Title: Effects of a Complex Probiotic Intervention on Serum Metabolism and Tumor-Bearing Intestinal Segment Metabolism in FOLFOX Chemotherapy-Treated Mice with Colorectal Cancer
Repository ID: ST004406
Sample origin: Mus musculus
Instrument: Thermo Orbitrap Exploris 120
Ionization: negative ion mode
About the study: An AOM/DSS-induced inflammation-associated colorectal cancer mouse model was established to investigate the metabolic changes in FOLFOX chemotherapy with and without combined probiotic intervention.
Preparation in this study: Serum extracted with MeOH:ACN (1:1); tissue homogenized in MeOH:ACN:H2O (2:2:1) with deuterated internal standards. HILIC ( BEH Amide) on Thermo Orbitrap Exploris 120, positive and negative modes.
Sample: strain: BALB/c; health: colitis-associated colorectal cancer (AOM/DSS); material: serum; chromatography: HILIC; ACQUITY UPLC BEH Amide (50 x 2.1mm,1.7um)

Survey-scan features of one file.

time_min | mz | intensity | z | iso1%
1.23 | 1054.338 | 1.2e5 | - | -
1.23 | 250.975 | 1.1e5 | - | -
1.23 | 382.485 | 1.1e5 | - | -
1.23 | 870.010 | 1.0e5 | - | -
1.23 | 1049.680 | 1.0e5 | - | -
1.23 | 489.489 | 1.0e5 | - | -
1.23 | 479.989 | 9.8e4 | - | -
1.23 | 408.986 | 8.6e4 | - | -
1.24 | 838.003 | 1.1e6 | - | -
1.24 | 195.975 | 6.8e5 | - | -
1.24 | 1050.015 | 6.5e5 | 1 | 61
1.24 | 1050.681 | 5.5e5 | - | -
1.24 | 840.000 | 5.4e5 | - | -
1.24 | 693.999 | 4.8e5 | - | -
1.24 | 873.338 | 4.0e5 | - | -
1.24 | 693.333 | 3.9e5 | - | -
1.24 | 1053.010 | 3.6e5 | - | -
1.24 | 499.655 | 3.3e5 | - | -
1.24 | 148.028 | 3.1e5 | - | -
1.24 | 872.007 | 3.0e5 | 1 | 38
1.24 | 144.969 | 3.0e5 | - | -
1.24 | 328.483 | 2.5e5 | - | -
1.24 | 692.668 | 2.3e5 | - | -
1.24 | 462.988 | 2.3e5 | - | -
1.24 | 516.657 | 2.3e5 | - | -
1.24 | 875.335 | 2.2e5 | - | -
1.24 | 800.005 | 2.1e5 | - | -
1.24 | 782.337 | 2.1e5 | - | -
1.24 | 642.328 | 2.1e5 | - | -
1.24 | 1036.341 | 2.1e5 | - | -
1.24 | 766.001 | 2.0e5 | - | -
1.24 | 330.480 | 2.0e5 | - | -
1.24 | 660.661 | 2.0e5 | - | -
1.24 | 943.343 | 2.0e5 | - | -
1.24 | 676.997 | 1.9e5 | - | -
1.24 | 658.663 | 1.9e5 | - | -
1.24 | 1055.006 | 1.9e5 | - | -
1.24 | 925.010 | 1.9e5 | - | -
1.24 | 356.981 | 1.8e5 | - | -
1.24 | 766.666 | 1.8e5 | - | -
1.24 | 623.994 | 1.8e5 | - | -
1.24 | 464.985 | 1.7e5 | - | -
1.24 | 697.993 | 1.7e5 | - | -
1.24 | 947.750 | 1.6e5 | - | -
1.24 | 677.663 | 1.6e5 | - | -
1.24 | 675.666 | 1.6e5 | - | -
1.24 | 840.327 | 1.6e5 | 3 | 172
1.24 | 767.332 | 1.5e5 | - | -
1.24 | 1018.337 | 1.5e5 | - | -
1.24 | 692.002 | 1.5e5 | - | -
1.24 | 553.989 | 1.5e5 | - | -
1.24 | 515.325 | 1.4e5 | - | -
1.24 | 1025.015 | 1.4e5 | - | -
1.24 | 460.991 | 1.4e5 | - | -
1.24 | 606.992 | 1.4e5 | - | -
1.24 | 842.984 | 1.3e5 | - | -
1.24 | 838.252 | 1.2e5 | 2 | 97
1.24 | 208.934 | 1.2e5 | - | -
1.24 | 622.663 | 1.2e5 | - | -
1.24 | 1033.346 | 1.2e5 | - | -
1.24 | 150.025 | 1.1e5 | - | -
1.24 | 924.344 | 1.1e5 | - | -
1.24 | 764.670 | 1.1e5 | - | -
1.24 | 818.338 | 1.1e5 | - | -
1.24 | 480.656 | 1.0e5 | - | -
1.24 | 1062.022 | 8.1e4 | - | -
1.25 | 140.975 | 9.1e5 | - | -
1.25 | 836.673 | 6.7e5 | 3 | 85
1.25 | 839.334 | 5.5e5 | - | -
1.25 | 980.010 | 5.2e5 | - | -
1.25 | 979.344 | 4.9e5 | - | -
1.25 | 695.330 | 4.8e5 | 1 | 21
1.25 | 981.341 | 4.7e5 | - | -
1.25 | 945.755 | 2.7e5 | - | -
1.25 | 802.002 | 2.6e5 | - | -
1.25 | 945.341 | 2.5e5 | - | -
1.25 | 515.991 | 2.5e5 | 1 | 42
1.25 | 871.341 | 2.4e5 | - | -
1.25 | 497.658 | 2.4e5 | - | -
1.25 | 355.983 | 2.1e5 | - | -
1.25 | 640.996 | 2.1e5 | - | -
1.25 | 1048.018 | 2.0e5 | - | -
1.25 | 786.331 | 2.0e5 | - | -
1.25 | 925.676 | 1.9e5 | - | -
1.25 | 354.985 | 1.8e5 | - | -
1.25 | 1017.009 | 1.8e5 | - | -
1.25 | 604.995 | 1.8e5 | - | -
1.25 | 640.330 | 1.7e5 | - | -
1.25 | 781.672 | 1.7e5 | - | -
1.25 | 942.678 | 1.7e5 | - | -
1.25 | 496.992 | 1.6e5 | - | -
1.25 | 303.978 | 1.6e5 | - | -
1.25 | 605.661 | 1.5e5 | - | -
1.25 | 500.986 | 1.5e5 | - | -
1.25 | 550.661 | 1.4e5 | - | -
1.25 | 1019.005 | 1.4e5 | - | -
1.25 | 624.659 | 1.4e5 | - | -
1.25 | 1034.012 | 1.3e5 | - | -
1.25 | 821.002 | 1.2e5 | - | -
1.25 | 639.665 | 1.2e5 | - | -
1.25 | 426.986 | 1.2e5 | - | -
1.25 | 767.998 | 1.2e5 | - | -
1.25 | 589.324 | 1.2e5 | - | -
1.25 | 607.658 | 1.1e5 | - | -
1.25 | 481.322 | 1.1e5 | - | -
1.25 | 444.654 | 1.0e5 | - | -
1.25 | 928.761 | 1.0e5 | - | -
1.25 | 357.980 | 8.9e4 | - | -
1.25 | 198.953 | 8.5e4 | - | -
1.26 | 142.972 | 8.9e5 | - | -
1.26 | 836.006 | 7.8e5 | 1 | 73
1.26 | 695.996 | 4.3e5 | - | -
1.26 | 783.669 | 3.6e5 | - | -
1.26 | 730.000 | 3.0e5 | 2 | 76
1.26 | 802.668 | 2.5e5 | - | -
1.26 | 803.333 | 2.2e5 | - | -
1.26 | 1052.344 | 2.0e5 | - | -
1.26 | 517.322 | 1.9e5 | - | -
1.26 | 553.323 | 1.7e5 | - | -
1.26 | 841.332 | 1.6e5 | - | -
1.26 | 623.329 | 1.4e5 | - | -
1.26 | 765.335 | 1.4e5 | - | -
1.26 | 407.987 | 1.2e5 | - | -
1.26 | 768.663 | 1.1e5 | - | -
1.26 | 427.652 | 1.1e5 | - | -
1.26 | 902.759 | 1.1e5 | - | -
1.26 | 1091.266 | 9.5e4 | - | -
1.27 | 132.867 | 3.2e5 | - | -
1.27 | 944.675 | 2.6e5 | - | -
1.27 | 947.251 | 2.0e5 | 1 | 64
1.27 | 984.004 | 1.6e5 | - | -
1.27 | 1016.343 | 1.6e5 | - | -
1.27 | 819.669 | 1.2e5 | - | -
1.27 | 136.862 | 1.1e5 | - | -
1.27 | 1036.007 | 9.8e4 | - | -
1.28 | 927.007 | 2.2e5 | - | -
1.28 | 800.671 | 2.2e5 | - | -
1.28 | 1017.674 | 1.4e5 | - | -
1.28 | 976.682 | 1.3e5 | - | -
1.28 | 820.336 | 1.2e5 | - | -
1.28 | 1034.677 | 9.6e4 | - | -
1.28 | 657.332 | 9.4e4 | - | -
1.29 | 978.012 | 3.2e5 | - | -
1.29 | 784.002 | 2.9e5 | 3 | 107
1.29 | 801.336 | 2.6e5 | - | -
1.29 | 834.675 | 2.3e5 | - | -
1.29 | 927.673 | 2.0e5 | - | -
1.29 | 819.004 | 1.8e5 | - | -
1.29 | 836.339 | 1.3e5 | - | -
1.29 | 730.666 | 1.3e5 | - | -
1.29 | 157.027 | 1.1e5 | - | -
1.29 | 331.478 | 1.0e5 | - | -
1.29 | 948.747 | 9.7e4 | - | -
1.29 | 1024.511 | 9.5e4 | - | -
1.29 | 934.253 | 8.9e4 | - | -
1.29 | 121.944 | 8.1e4 | - | -
1.30 | 982.673 | 3.5e5 | - | -
1.30 | 1019.339 | 2.0e5 | - | -
1.30 | 786.997 | 1.9e5 | - | -
1.30 | 293.054 | 1.7e5 | - | -
1.30 | 676.332 | 1.6e5 | - | -
1.30 | 292.069 | 1.2e5 | - | -
1.30 | 604.329 | 1.2e5 | - | -
1.30 | 678.994 | 1.2e5 | - | -
1.30 | 1030.349 | 1.0e5 | - | -
1.30 | 920.502 | 9.5e4 | - | -
1.30 | 1027.011 | 9.4e4 | - | -
1.32 | 1145.266 | 1.6e5 | - | -
1.32 | 514.283 | 1.0e5 | - | -
1.32 | 323.089 | 9.5e4 | - | -
1.32 | 586.662 | 9.4e4 | - | -
1.32 | 1156.021 | 9.0e4 | 2 | 107
1.32 | 817.673 | 7.9e4 | - | -
1.33 | 872.675 | 3.0e5 | - | -
1.33 | 944.258 | 2.7e5 | - | -
1.33 | 1170.770 | 1.8e5 | - | -
1.33 | 552.658 | 1.8e5 | - | -
1.33 | 942.760 | 1.7e5 | - | -
1.33 | 932.004 | 1.3e5 | - | -
1.34 | 942.012 | 4.1e5 | - | -
1.34 | 189.066 | 2.1e5 | - | -
1.34 | 1051.511 | 2.0e5 | - | -
1.34 | 1051.679 | 1.9e5 | - | -
1.34 | 1103.019 | 1.8e5 | - | -
1.34 | 261.087 | 1.5e5 | - | -
1.34 | 982.337 | 1.3e5 | - | -
1.34 | 1081.509 | 1.1e5 | - | -
1.34 | 1067.260 | 1.1e5 | - | -
1.34 | 1184.020 | 1.1e5 | - | -
1.34 | 947.336 | 1.1e5 | - | -
1.34 | 1049.682 | 1.1e5 | - | -
1.34 | 902.260 | 1.1e5 | - | -
1.34 | 971.011 | 9.3e4 | - | -
1.34 | 1132.016 | 8.6e4 | - | -
1.35 | 1107.011 | 2.1e5 | - | -
1.35 | 981.672 | 1.5e5 | - | -
1.35 | 1090.765 | 1.3e5 | - | -
1.35 | 949.000 | 1.2e5 | - | -
1.35 | 821.001 | 1.1e5 | - | -
1.35 | 770.251 | 1.0e5 | - | -
